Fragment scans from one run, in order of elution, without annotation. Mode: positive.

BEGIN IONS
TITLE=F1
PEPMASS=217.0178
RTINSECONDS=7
98.9697 999
158.0025 566
157.0088 177
155.0627 99
173.0704 54
54.9847 45
116.9784 43
175.9744 37
176.0106 37
71.9484 37
111.0378 33
175.0162 32
97.9866 31
158.9831 30
END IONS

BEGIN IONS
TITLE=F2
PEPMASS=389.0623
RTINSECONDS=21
177.0321 999
195.0243 474
283.0326 320
116.9601 129
336.0327 113
230.0328 95
371.0305 82
88.0590 79
71.0338 47
194.0576 28
134.9695 18
141.0537 17
105.0835 14
152.9807 13
END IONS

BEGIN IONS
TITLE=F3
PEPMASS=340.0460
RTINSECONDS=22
323.0999 999
176.0653 925
179.0405 441
286.7715 414
279.1090 320
112.8958 313
176.0081 240
296.1182 146
181.0410 129
340.0455 118
224.0321 95
71.0402 90
220.0416 63
176.0387 42
END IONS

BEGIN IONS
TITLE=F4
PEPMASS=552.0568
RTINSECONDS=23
112.8946 999
318.7356 499
208.0112 403
114.8922 300
292.8785 266
405.9607 250
375.9771 241
371.9596 239
352.0633 233
219.0269 230
498.9033 208
265.8366 203
136.9413 182
302.7460 162
END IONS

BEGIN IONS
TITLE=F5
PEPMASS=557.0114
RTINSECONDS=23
294.8741 999
112.8956 440
114.8938 429
458.8795 419
276.9026 276
416.8605 211
292.8788 179
278.8980 174
260.9281 172
392.8267 171
474.8270 164
474.8525 141
136.9398 135
268.8318 118
END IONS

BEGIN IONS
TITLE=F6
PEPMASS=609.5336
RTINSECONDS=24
292.8738 999
112.8955 899
316.9178 723
114.8958 678
300.9489 586
270.8277 579
276.9037 508
166.9513 472
458.8830 435
218.9430 354
136.9386 344
293.8774 325
268.8300 307
236.9155 291
END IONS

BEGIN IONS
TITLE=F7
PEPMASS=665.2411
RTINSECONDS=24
665.2350 999
647.2404 914
292.8783 586
605.2425 442
482.9359 389
136.9414 381
587.2061 345
566.9118 339
112.8951 333
315.1295 327
268.8347 291
220.9415 285
529.1934 285
566.9376 280
END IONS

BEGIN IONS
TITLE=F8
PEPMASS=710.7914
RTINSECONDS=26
612.8452 999
514.8680 671
316.9201 403
234.9186 398
334.8916 379
332.8937 332
318.9155 324
236.9155 264
416.8950 264
292.8768 263
136.9403 226
512.8741 193
610.8561 193
414.8958 191
END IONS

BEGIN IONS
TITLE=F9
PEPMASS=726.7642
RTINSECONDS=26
726.7715 999
292.8741 552
300.9445 513
530.8286 493
562.9283 438
546.7838 414
628.8016 353
234.9139 319
334.8916 318
628.8257 303
464.9515 288
332.8937 286
136.9412 256
218.9445 252
END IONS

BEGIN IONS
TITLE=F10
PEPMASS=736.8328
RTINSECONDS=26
736.8314 999
294.8727 620
556.8578 513
458.8772 319
638.8562 297
292.8754 286
572.8267 275
474.8525 263
540.8801 203
638.9044 181
316.9162 180
540.7145 164
234.9194 147
376.9283 137
END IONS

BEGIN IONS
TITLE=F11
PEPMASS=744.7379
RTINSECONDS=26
744.7355 999
292.8742 516
564.7510 483
646.7531 428
294.8714 378
580.9028 365
466.7815 365
548.7858 345
300.9501 302
564.9299 276
316.9196 273
450.8068 265
482.9244 237
302.9431 235
END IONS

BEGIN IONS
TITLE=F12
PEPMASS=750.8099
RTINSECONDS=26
750.8074 999
292.8769 859
472.8525 638
570.8287 603
554.8574 523
652.8301 451
316.9179 248
234.9168 158
456.8816 152
308.8490 152
488.8246 146
218.9438 126
112.8974 124
136.9407 114
END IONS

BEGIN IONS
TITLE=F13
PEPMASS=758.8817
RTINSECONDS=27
758.8774 999
578.8973 713
316.9192 638
480.9224 587
300.9458 411
660.9019 312
562.9272 304
496.8980 297
218.9426 270
398.9237 249
594.8749 204
234.9166 163
136.9399 151
464.9504 111
END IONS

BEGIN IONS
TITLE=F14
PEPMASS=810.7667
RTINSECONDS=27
292.8776 999
712.7839 828
334.8888 775
332.8985 758
416.8916 672
318.9217 661
614.8494 651
614.8071 637
516.8682 622
750.8058 613
316.9193 586
652.8221 572
630.7943 562
630.8968 547
END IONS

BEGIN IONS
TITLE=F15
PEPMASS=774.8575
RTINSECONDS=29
594.8677 999
316.9232 915
676.8822 901
774.8521 726
496.9018 699
414.8944 309
578.8955 299
332.8986 296
714.6953 275
398.9224 272
480.9304 266
218.9426 259
136.9406 236
578.8506 202
END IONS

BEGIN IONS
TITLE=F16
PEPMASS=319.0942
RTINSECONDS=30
138.9381 999
319.0942 755
136.9402 682
220.9410 449
236.9161 332
94.9307 175
218.9451 154
274.9088 119
234.9231 81
176.9357 52
160.8999 51
176.8692 30
302.1032 20
236.9841 18
END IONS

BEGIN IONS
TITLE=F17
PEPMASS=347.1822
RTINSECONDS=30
347.1836 999
166.9489 112
303.0283 84
215.0506 65
197.0466 47
116.1269 43
302.9734 42
180.0062 32
287.0010 30
285.0216 25
114.1167 24
138.9767 21
311.1868 21
287.1609 20
END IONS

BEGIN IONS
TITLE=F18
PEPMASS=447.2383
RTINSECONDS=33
447.2397 999
59.0624 334
60.0659 45
430.1874 11
430.2012 11
387.0574 11
429.0208 8
349.2011 8
195.0376 7
365.0995 6
105.0709 6
133.0681 5
END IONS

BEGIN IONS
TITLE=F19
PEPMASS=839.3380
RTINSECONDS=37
453.1670 999
425.1357 280
839.3388 110
END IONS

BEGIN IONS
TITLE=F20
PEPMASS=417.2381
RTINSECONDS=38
119.0856 999
120.0890 696
121.0925 203
135.0802 71
136.0826 55
91.0547 33
297.1193 30
118.0748 30
282.1445 24
129.0519 23
283.1404 23
133.0651 22
117.0713 20
137.0837 20
END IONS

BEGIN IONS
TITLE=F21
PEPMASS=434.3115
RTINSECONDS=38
417.2187 999
434.3124 556
119.0857 385
120.0889 244
135.0801 157
136.0834 115
59.0622 76
121.0924 76
283.1435 60
282.1424 49
137.0875 41
416.2156 37
107.0865 36
281.1406 22
END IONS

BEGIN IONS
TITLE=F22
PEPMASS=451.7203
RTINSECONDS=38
416.3210 999
437.1950 279
434.3276 278
59.0593 34
END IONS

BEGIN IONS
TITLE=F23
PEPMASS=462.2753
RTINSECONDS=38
462.2734 999
417.2173 599
119.0854 207
120.0889 129
416.2143 112
194.1179 100
135.0794 89
445.3039 79
445.2872 57
121.0935 48
224.1094 42
282.1410 42
281.1409 41
445.2192 36
END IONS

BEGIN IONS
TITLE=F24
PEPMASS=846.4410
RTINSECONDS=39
415.2112 999
432.2380 440
846.4419 175
119.0857 112
281.1385 67
135.0805 30
397.2003 17
295.1172 16
END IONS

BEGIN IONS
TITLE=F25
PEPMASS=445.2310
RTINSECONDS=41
445.2342 999
59.0623 373
194.1182 131
271.2023 90
224.1056 68
253.1931 54
427.2759 39
252.0905 27
105.0322 26
134.0950 22
341.0395 22
315.0051 11
157.0947 11
117.0691 10
END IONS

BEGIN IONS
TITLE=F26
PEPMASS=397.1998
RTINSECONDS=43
397.1979 999
119.0862 868
150.0239 72
285.1385 65
380.2046 60
149.0225 55
263.1226 50
361.3098 49
337.1980 47
338.9652 38
337.1410 38
173.0950 34
117.0691 33
145.1004 31
END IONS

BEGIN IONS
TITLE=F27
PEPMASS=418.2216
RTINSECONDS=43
418.2168 999
120.0890 503
119.0856 470
121.0923 126
401.1826 95
401.1996 50
137.0854 50
136.0875 50
122.0934 44
119.0514 44
91.0571 43
403.1723 40
383.2333 39
383.2711 29
END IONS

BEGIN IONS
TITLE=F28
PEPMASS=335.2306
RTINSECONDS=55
59.0620 999
335.2299 657
256.9655 75
274.9714 25
232.9904 17
226.0591 14
END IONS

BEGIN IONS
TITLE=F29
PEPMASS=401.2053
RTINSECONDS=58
401.2025 999
59.0631 970
240.1355 37
239.1347 26
289.0691 26
296.9602 25
345.1390 24
341.0929 21
366.3058 19
300.1584 16
257.1414 15
258.1449 13
119.0873 12
238.9216 12
END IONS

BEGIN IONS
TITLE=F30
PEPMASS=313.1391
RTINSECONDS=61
149.0238 999
91.0560 934
313.1419 347
205.0841 242
239.0717 43
59.0658 42
295.1858 31
119.0874 31
296.1884 22
228.0824 21
65.0398 21
133.1001 21
278.2236 20
156.9340 18
END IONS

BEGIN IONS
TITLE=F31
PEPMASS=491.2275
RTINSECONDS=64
491.2336 999
432.2123 282
59.0621 246
473.3551 120
455.3506 86
431.2038 61
431.2379 53
430.9635 53
413.3412 50
371.2092 50
437.3313 44
195.0336 41
286.2430 31
446.9227 31
END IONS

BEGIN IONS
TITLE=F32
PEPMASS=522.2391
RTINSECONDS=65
449.1492 999
505.2194 974
522.2462 516
393.0844 461
105.0712 200
337.0215 141
265.1044 141
385.1625 138
119.0485 81
129.0550 69
487.3356 59
479.2088 48
487.3791 45
399.1396 40
END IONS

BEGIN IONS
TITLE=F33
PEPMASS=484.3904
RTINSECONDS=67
467.3736 999
431.3505 722
449.3610 567
403.3566 543
413.3449 358
421.3641 188
397.2022 119
389.3432 95
327.2035 90
263.1276 80
395.3352 65
291.2329 65
337.2375 58
263.2367 52
END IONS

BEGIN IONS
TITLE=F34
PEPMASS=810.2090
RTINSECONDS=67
616.1715 999
810.2023 751
397.1985 100
263.1275 27
557.1647 27
615.1843 21
414.2238 13
748.1766 11
END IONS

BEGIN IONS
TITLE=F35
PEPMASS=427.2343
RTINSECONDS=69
427.2370 999
59.0627 326
367.2499 112
324.3282 63
410.3250 31
409.3221 24
409.3535 24
232.9885 18
344.9743 17
141.1268 11
395.1766 6
END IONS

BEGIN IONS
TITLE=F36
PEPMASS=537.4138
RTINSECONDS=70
537.4169 999
519.4087 627
502.4002 550
520.2305 518
501.4059 290
484.3876 277
389.3444 275
223.1711 265
195.0379 259
483.3709 240
520.3951 174
419.3279 170
501.3742 156
343.2543 154
END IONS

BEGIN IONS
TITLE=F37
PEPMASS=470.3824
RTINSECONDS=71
389.3428 999
417.3365 554
435.3479 524
453.3511 393
470.3817 166
371.3338 124
453.1028 117
407.3568 99
291.2670 94
184.0714 83
273.2568 81
275.2687 76
416.3608 75
185.0766 67
END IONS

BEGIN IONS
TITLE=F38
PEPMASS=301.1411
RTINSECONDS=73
301.1393 999
165.9761 252
180.9782 127
240.9890 72
240.2330 43
255.1094 28
284.1378 23
138.9661 20
266.9990 17
132.9939 16
188.9892 14
122.0069 12
122.0169 12
98.9724 7
END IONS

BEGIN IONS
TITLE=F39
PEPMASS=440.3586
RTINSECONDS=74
440.3535 999
423.3296 615
133.0859 180
283.1714 156
177.1088 141
89.0582 100
180.9803 66
387.2884 64
377.2937 63
100.1151 53
229.2147 49
283.1851 48
71.0872 34
423.3728 17
END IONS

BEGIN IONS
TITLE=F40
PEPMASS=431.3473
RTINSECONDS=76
431.3482 999
59.0628 646
237.0827 122
195.0368 112
116.9690 37
413.3003 16
END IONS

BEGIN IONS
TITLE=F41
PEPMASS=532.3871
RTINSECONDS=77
532.3903 999
515.3582 153
473.2056 88
403.2360 51
515.3779 51
277.2145 38
262.1871 30
452.3750 29
435.3764 29
104.1085 26
165.0935 24
233.1866 16
89.0594 16
360.2851 15
END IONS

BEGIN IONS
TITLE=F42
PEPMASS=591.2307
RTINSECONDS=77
195.0352 999
532.2503 468
397.2912 185
533.3503 96
591.2234 90
116.9692 89
59.0615 76
531.2557 71
104.1085 53
574.4324 52
408.2630 44
555.4464 41
397.2003 35
533.3945 30
END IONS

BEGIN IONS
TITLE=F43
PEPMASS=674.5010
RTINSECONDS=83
674.5015 999
616.1757 440
657.4733 211
571.1515 93
614.1721 79
614.2002 79
503.3096 72
614.2740 67
657.3022 57
133.0870 47
395.2848 40
483.2446 38
461.2925 31
615.3286 29
END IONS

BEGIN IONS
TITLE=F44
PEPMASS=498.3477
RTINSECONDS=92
498.3420 999
184.0726 358
185.0757 169
186.0769 132
480.3331 33
481.3783 32
124.9992 21
372.9673 18
86.0978 14
327.1984 12
463.3711 9
390.9797 9
496.7612 7
133.0864 7
END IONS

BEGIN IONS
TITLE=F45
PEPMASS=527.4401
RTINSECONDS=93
527.4395 999
59.0623 269
327.2024 36
328.2076 29
510.3910 21
386.2804 16
133.0855 15
497.7716 15
510.3496 13
468.2681 11
485.1707 11
217.0219 9
468.2932 9
104.1077 8
END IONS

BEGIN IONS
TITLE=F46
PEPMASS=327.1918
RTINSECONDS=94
119.0867 999
267.1645 239
285.1740 102
327.1906 97
235.1519 79
207.1054 68
103.0419 53
215.0265 47
91.0566 43
152.0602 42
153.0701 42
147.0831 39
251.0501 38
220.1243 37
END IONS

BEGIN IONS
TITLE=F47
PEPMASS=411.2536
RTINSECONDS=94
217.0169 999
411.2495 385
394.3190 44
240.1615 32
150.0276 30
394.2325 30
280.1558 29
149.0229 25
133.0857 20
369.1964 18
149.0949 16
351.0457 13
277.1344 12
119.0846 11
END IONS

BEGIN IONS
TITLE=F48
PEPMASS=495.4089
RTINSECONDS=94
217.0187 999
495.4042 449
267.1646 219
184.0760 185
195.0394 161
431.3919 156
317.1783 114
477.3973 82
435.1413 78
459.3830 63
240.2314 62
59.0643 60
477.3635 58
459.3935 57
END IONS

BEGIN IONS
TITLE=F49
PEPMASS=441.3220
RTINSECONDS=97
441.3177 999
315.1796 447
59.0628 292
388.3314 152
406.3359 150
291.2300 148
121.0651 94
247.2098 87
165.0900 87
133.0863 84
89.0601 79
147.0824 78
378.3397 59
364.2062 58
END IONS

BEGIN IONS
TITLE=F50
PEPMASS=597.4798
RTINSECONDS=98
597.4769 999
535.2897 204
59.0626 147
104.1087 74
507.3243 45
518.3270 39
579.4891 35
595.6003 33
537.3467 30
498.3640 29
431.1995 23
431.1828 20
419.1864 18
185.0802 18
END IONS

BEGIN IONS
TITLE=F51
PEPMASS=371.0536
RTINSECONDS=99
195.0383 999
227.1307 608
371.0481 439
268.2615 353
228.1358 343
59.0646 343
116.9677 229
165.0903 224
354.2687 164
329.0095 158
122.0691 142
121.0641 125
353.0535 123
118.9820 111
END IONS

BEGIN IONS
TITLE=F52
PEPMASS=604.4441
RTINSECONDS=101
546.3523 999
604.4375 605
587.4150 111
184.0730 82
528.3447 45
519.3214 33
305.2469 29
447.2609 21
104.1080 19
261.2196 16
133.0860 15
460.2505 14
END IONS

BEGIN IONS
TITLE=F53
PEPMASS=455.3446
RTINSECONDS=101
455.3489 999
314.2774 556
59.0625 316
313.2718 206
394.2407 99
438.3521 78
437.2868 67
71.0845 42
282.2944 42
291.0269 28
395.1879 25
261.1094 20
141.0875 20
129.1023 19
END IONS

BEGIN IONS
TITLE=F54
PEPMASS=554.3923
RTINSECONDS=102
496.3408 999
184.0741 148
554.3932 105
478.3295 83
104.1082 39
313.2747 10
END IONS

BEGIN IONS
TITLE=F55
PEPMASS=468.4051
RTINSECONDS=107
283.1758 999
451.3632 339
133.0861 220
89.0608 157
177.1123 116
239.1495 33
195.1229 29
221.1384 13
466.8951 10
END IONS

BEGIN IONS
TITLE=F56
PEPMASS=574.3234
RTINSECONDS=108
557.2915 999
574.3171 484
119.0855 332
423.2205 215
421.2045 208
539.2800 75
271.1359 69
289.1463 61
184.0732 31
133.0637 27
518.3254 26
253.1256 22
403.1936 21
545.3576 18
END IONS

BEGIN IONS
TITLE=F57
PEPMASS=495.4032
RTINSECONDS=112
495.4002 999
477.3911 611
459.3812 338
441.3682 320
417.3717 146
375.1798 132
217.0204 98
393.3661 80
357.2726 73
375.0011 72
393.3785 68
59.0624 67
423.3584 61
195.0338 57
END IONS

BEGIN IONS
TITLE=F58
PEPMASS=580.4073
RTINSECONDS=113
522.3558 999
580.4062 114
184.0733 113
504.3443 57
104.1073 25
END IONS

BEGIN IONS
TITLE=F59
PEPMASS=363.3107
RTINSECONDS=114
303.2193 999
195.1231 634
321.2323 234
195.0365 142
133.0858 127
151.0946 125
346.0280 105
304.2302 98
59.0636 91
89.0614 64
346.2604 63
304.2142 59
177.1116 45
107.0714 35
END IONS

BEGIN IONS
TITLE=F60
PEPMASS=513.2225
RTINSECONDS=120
513.2228 999
232.9814 155
319.1958 112
195.0364 81
186.0758 49
184.0723 43
250.9936 41
148.8892 37
185.0756 36
478.3930 28
496.4021 28
319.2136 27
411.1076 26
104.1094 23
END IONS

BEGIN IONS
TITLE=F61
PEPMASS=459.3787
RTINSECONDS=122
459.3768 999
59.0622 395
401.1936 58
319.2027 46
303.2155 44
297.2500 40
402.0798 38
371.1805 36
377.3249 30
195.0327 26
401.2137 25
442.3297 20
237.1092 19
401.0759 19
END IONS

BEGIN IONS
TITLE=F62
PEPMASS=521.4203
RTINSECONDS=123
503.4104 999
521.4199 973
401.1985 736
467.3904 384
184.0733 335
510.3552 298
195.0377 142
503.3287 130
405.3735 123
461.2155 91
104.1061 88
485.4049 78
391.3530 75
419.3913 75
END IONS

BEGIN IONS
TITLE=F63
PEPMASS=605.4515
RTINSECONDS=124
325.2116 999
217.0178 514
411.0504 461
605.4562 316
59.0642 155
411.3384 113
195.0341 78
587.4278 68
410.3854 57
588.4189 54
587.3320 54
570.4254 53
485.2986 49
324.1763 40
END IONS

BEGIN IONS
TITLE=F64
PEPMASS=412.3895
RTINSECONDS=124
412.3893 999
59.0627 890
218.0174 135
217.0205 114
100.1126 55
352.0472 39
293.0065 36
232.9772 32
352.3002 20
232.9864 11
END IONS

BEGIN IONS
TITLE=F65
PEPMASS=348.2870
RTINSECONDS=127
348.2850 999
113.0592 589
331.2812 443
313.2754 258
246.9772 153
294.9060 111
100.1106 65
END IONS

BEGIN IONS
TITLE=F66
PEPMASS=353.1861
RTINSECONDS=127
353.1856 999
336.2989 389
293.0031 169
232.9844 162
83.0500 110
308.2987 65
318.2849 65
147.1196 48
81.0715 43
250.9962 41
67.0574 33
148.8868 32
159.0222 30
335.3227 30
END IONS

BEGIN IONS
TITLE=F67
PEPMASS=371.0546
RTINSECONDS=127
371.0557 999
195.0361 708
116.9676 368
59.0619 216
328.9992 142
184.8509 133
268.2674 122
355.0682 89
336.3249 86
232.9837 84
268.9546 77
267.0034 74
319.3027 70
310.9952 69
END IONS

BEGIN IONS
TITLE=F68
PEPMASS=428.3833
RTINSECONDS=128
369.2129 999
428.3854 904
308.1952 783
59.0642 748
375.3377 451
271.1475 174
368.2300 122
91.0560 81
283.2778 71
185.1485 58
393.3213 42
165.0877 27
END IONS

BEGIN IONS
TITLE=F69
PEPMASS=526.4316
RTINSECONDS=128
526.4285 999
327.2010 565
509.1824 157
133.0862 134
509.4047 104
89.0610 82
177.1118 78
453.1194 49
283.1728 26
223.0515 22
221.1372 21
239.1481 19
397.0593 15
195.1230 8
END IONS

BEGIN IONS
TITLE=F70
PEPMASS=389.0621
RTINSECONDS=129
195.0360 999
116.9687 259
371.0554 236
389.0638 65
134.9800 39
329.0072 22
152.9901 17
END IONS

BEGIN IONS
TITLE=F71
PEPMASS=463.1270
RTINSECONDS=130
281.0494 999
223.0629 773
207.0368 466
446.1216 398
355.0664 394
195.0416 350
445.3778 331
380.9595 204
59.0635 201
445.1118 199
371.0989 181
297.0906 162
267.0032 154
256.9690 151
END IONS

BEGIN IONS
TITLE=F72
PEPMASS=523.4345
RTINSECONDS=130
184.0731 999
523.4296 699
505.3466 507
185.0769 290
104.1082 232
505.4201 211
59.0630 101
487.4106 95
105.1113 94
124.9993 78
521.6575 46
359.1825 44
505.4513 39
86.0967 35
END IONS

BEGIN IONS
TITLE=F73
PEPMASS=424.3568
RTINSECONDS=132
239.1491 999
407.3292 361
149.0212 210
133.0847 185
407.3503 177
134.9919 146
407.2263 141
407.2747 141
389.2277 110
389.2611 110
230.2509 106
89.0615 65
364.2102 53
57.0730 42
END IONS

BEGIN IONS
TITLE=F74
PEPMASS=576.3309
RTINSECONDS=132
576.3320 999
531.2736 728
119.0865 315
397.1988 122
263.1283 115
133.0656 71
411.1795 53
307.1169 33
261.1118 16
235.1487 15
243.0967 14
135.0816 11
237.1668 9
129.0547 9
END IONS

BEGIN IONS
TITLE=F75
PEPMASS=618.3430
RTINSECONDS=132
618.3392 999
531.2736 237
119.0856 71
88.0775 60
397.2002 37
411.1867 35
263.1288 34
339.2447 18
307.1180 17
533.3436 17
133.0650 15
583.3354 12
474.2640 10
263.1148 9
END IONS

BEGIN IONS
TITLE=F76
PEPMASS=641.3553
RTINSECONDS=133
641.3584 999
111.0919 720
581.3430 172
606.4506 78
END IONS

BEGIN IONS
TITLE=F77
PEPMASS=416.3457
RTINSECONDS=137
296.1971 999
416.3462 393
295.1966 376
59.0631 269
356.2187 260
314.2067 200
313.2076 90
374.2254 64
399.2530 63
399.3240 32
299.1644 30
399.2004 27
119.0849 26
355.2169 26
END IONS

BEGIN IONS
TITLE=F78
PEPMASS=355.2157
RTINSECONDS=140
295.1939 999
313.2058 193
355.2206 111
296.1956 23
331.2136 16
294.2660 11
END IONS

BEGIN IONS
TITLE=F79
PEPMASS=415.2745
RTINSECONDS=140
295.1948 999
355.2166 257
313.2048 227
373.2260 55
119.0859 19
296.1948 19
331.2260 12
303.0845 11
END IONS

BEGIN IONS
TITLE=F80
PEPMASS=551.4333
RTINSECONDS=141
295.1945 999
551.4346 722
534.2930 330
313.2032 222
491.2277 87
119.0871 85
120.0897 40
237.1663 35
238.1726 34
59.0637 26
133.0646 19
310.1420 19
135.0808 19
493.2242 17
END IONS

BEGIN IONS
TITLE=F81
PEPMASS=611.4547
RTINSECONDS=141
551.4302 999
295.1935 917
576.4723 277
594.4794 239
313.2055 205
558.4547 122
355.2162 102
279.2358 83
280.2356 55
491.2306 51
569.4517 40
540.4500 27
593.4649 26
403.3566 22
END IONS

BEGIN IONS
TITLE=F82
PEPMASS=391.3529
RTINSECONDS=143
391.3526 999
149.0227 540
59.0624 435
195.0389 153
331.0426 107
167.0332 105
279.1578 74
295.1905 60
116.9663 60
197.0448 46
356.2860 41
295.2036 37
196.0442 32
286.2323 31
END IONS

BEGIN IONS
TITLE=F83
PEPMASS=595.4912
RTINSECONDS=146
577.4803 999
595.4875 697
559.4690 556
560.4751 412
401.1933 228
435.3461 131
391.3560 125
279.2323 104
578.4813 104
405.3702 97
541.4529 80
417.3392 64
297.2357 58
195.0352 44
END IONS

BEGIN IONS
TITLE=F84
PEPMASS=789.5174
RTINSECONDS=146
195.0360 999
789.5110 818
401.1969 199
595.4228 129
595.4476 113
729.4166 78
546.3666 59
116.9663 56
692.5065 38
134.9757 38
626.1792 36
595.3757 35
595.2089 29
727.3350 29
END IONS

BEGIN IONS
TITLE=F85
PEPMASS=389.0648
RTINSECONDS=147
195.0363 999
116.9681 268
371.0529 229
389.0644 67
134.9789 43
152.9913 23
353.0382 13
329.0017 10
END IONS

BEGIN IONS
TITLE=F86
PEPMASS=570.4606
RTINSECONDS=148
570.4550 999
371.2307 322
553.4279 187
133.0860 85
376.3183 81
517.4754 63
535.4694 48
459.0262 45
177.1124 35
89.0665 33
239.1485 32
477.0353 30
525.3782 27
89.0574 16
END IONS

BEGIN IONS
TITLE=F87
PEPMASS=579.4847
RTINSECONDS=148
561.4711 999
519.2380 631
561.4944 410
519.3594 368
534.2853 320
419.3522 283
184.0771 282
543.4875 269
534.3514 266
524.3680 264
195.0351 258
525.3699 238
429.3141 191
217.0229 170
END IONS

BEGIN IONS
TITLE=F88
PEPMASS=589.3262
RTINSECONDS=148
589.3251 999
59.0629 142
547.3553 18
531.2608 18
554.4328 17
487.2675 14
571.4584 13
317.2709 11
572.4900 8
281.2545 7
337.2316 7
195.0377 7
546.3567 7
201.0408 6
END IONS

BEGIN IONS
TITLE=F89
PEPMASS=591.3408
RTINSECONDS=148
591.3391 999
59.0630 203
533.3459 157
574.4476 88
556.4472 74
339.2540 65
574.4808 46
311.2188 41
555.4269 27
279.2275 25
589.5576 22
531.3428 22
573.4581 21
538.4262 21
END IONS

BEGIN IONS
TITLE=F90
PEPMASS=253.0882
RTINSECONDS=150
195.0363 999
116.9681 795
59.0626 410
253.0871 119
134.9789 56
152.9884 34
114.9540 29
88.9381 29
END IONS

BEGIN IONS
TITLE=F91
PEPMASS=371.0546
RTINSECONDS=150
371.0502 999
195.0354 924
116.9682 454
59.0621 370
329.0147 314
355.0643 269
311.2589 252
268.2596 215
268.9525 167
354.3552 154
353.0598 153
237.0824 126
134.9759 118
310.9913 108
END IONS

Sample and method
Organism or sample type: Homo sapiens
Sample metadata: material: fasted plasma; clinical group: healthy control; method: positive mode QTOF
Project: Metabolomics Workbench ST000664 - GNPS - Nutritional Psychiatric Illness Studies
